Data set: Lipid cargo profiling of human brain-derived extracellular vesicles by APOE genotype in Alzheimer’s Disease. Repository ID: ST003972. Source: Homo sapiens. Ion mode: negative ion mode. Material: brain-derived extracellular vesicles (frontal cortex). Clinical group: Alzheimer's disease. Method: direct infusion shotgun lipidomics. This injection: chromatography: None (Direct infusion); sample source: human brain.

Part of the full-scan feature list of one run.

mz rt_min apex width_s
740.013 3.04 7.8e4 8
752.562 3.04 7.8e4 7
772.521 3.05 1.0e5 15
759.943 3.07 1.0e5 19
868.537 3.08 9.0e4 37
849.664 3.08 8.3e4 6
850.637 3.09 7.7e4 6
739.536 3.09 7.6e4 9
813.586 3.14 8.0e4 49
736.991 3.18 8.8e4 15
772.524 3.24 9.8e4 10
746.511 3.26 7.5e4 9
616.528 3.28 9.7e4 6
798.554 3.28 8.0e4 8
940.833 3.28 7.9e4 25
788.585 3.29 8.0e4 8
774.545 3.32 7.8e4 3
918.671 3.34 1.1e5 4
682.510 3.34 8.7e4 12
648.354 3.34 7.6e4 17
607.364 3.35 9.0e4 111
583.289 3.35 8.2e4 5
654.561 3.35 8.2e4 26
804.957 3.35 7.6e4 31
827.494 3.35 7.6e4 23
709.946 3.36 1.0e5 39
726.948 3.36 1.0e5 18
594.380 3.36 1.0e5 13
745.560 3.36 9.9e4 18
856.537 3.36 9.8e4 15
896.495 3.36 9.3e4 57
934.945 3.36 9.1e4 34
870.625 3.36 8.7e4 13
828.504 3.36 8.7e4 7
883.519 3.36 8.5e4 7
976.933 3.36 8.2e4 9
807.554 3.36 8.1e4 6
631.510 3.36 7.9e4 14
698.472 3.36 7.9e4 7
848.511 3.36 7.8e4 9
631.546 3.36 7.8e4 32
852.540 3.36 7.6e4 4
657.580 3.36 7.5e4 13
914.543 3.37 9.8e4 42
776.945 3.37 7.6e4 17
851.566 3.38 7.8e4 12
626.953 3.39 7.7e4 9
759.943 3.40 9.0e4 9
830.520 3.41 8.3e4 15
772.524 3.45 1.2e5 25
727.530 3.45 1.0e5 9
788.584 3.45 8.6e4 12
604.517 3.45 8.5e4 5
697.612 3.45 7.6e4 11
875.932 3.49 8.1e4 3
902.548 3.50 9.1e4 45
899.513 3.50 8.3e4 15
819.540 3.51 9.0e4 26
736.991 3.51 8.8e4 13
875.614 3.51 8.2e4 16
725.940 3.53 9.7e4 24
740.014 3.53 9.7e4 48
845.539 3.53 9.0e4 18
742.499 3.53 8.9e4 8
670.593 3.53 8.7e4 29
664.349 3.53 8.3e4 44
830.594 3.53 8.1e4 6
622.338 3.53 7.8e4 6
976.933 3.53 7.6e4 19
701.998 3.54 1.2e5 7
947.517 3.54 8.1e4 12
940.833 3.54 7.8e4 28
759.943 3.55 7.9e4 8
770.507 3.55 7.8e4 6
656.512 3.55 7.6e4 4
825.934 3.56 9.9e4 16
587.309 3.60 1.0e5 35
846.662 3.60 9.6e4 49
727.530 3.60 7.9e4 12
671.468 3.60 7.7e4 21
670.567 3.60 7.5e4 5
774.545 3.61 1.0e5 7
583.289 3.61 9.3e4 15
565.335 3.61 8.6e4 37
631.546 3.62 7.9e4 19
729.546 3.65 8.8e4 9
622.338 3.65 8.7e4 12
700.990 3.65 8.5e4 24
863.641 3.65 8.8e4 31
594.381 3.65 8.7e4 18
807.554 3.65 8.7e4 6
872.532 3.68 8.3e4 16
560.301 3.68 7.8e4 12
736.488 3.70 1.1e5 24
608.322 3.70 1.0e5 32
965.563 3.70 8.6e4 7
739.536 3.70 7.9e4 4
893.540 3.70 7.7e4 8
936.844 3.70 7.7e4 9
827.494 3.70 7.6e4 10
607.363 3.71 8.8e4 10
899.513 3.71 8.1e4 21
842.521 3.71 7.9e4 5
727.494 3.71 7.7e4 13
827.566 3.71 7.7e4 20
947.517 3.71 7.6e4 4
845.614 3.72 8.5e4 20
903.611 3.72 8.1e4 6
851.566 3.72 9.4e4 15
599.322 3.72 8.4e4 20
669.298 3.73 8.5e4 3
682.396 3.73 8.0e4 19
793.506 3.74 9.0e4 35
801.514 3.74 8.0e4 22
822.565 3.75 9.6e4 9
694.476 3.75 9.1e4 48
627.477 3.75 7.6e4 15
799.535 3.75 7.6e4 10
604.517 3.76 8.0e4 20
568.441 3.77 7.9e4 8
794.571 3.78 8.0e4 6
726.948 3.80 9.0e4 4
793.505 3.85 8.5e4 5
947.517 3.85 8.4e4 6
770.507 3.86 8.6e4 4
698.975 3.86 8.0e4 8
810.948 3.86 7.8e4 48
565.521 3.86 8.5e4 35
602.328 3.86 8.4e4 3
664.349 3.86 8.2e4 21
874.511 3.87 9.3e4 6
828.505 3.87 7.9e4 11
868.538 3.88 8.6e4 4
682.396 3.89 8.1e4 7
622.338 3.89 7.9e4 6
580.364 3.89 7.6e4 10
958.924 3.91 8.2e4 8
804.957 3.92 8.0e4 6
827.566 3.92 7.8e4 6
727.494 3.95 8.9e4 10
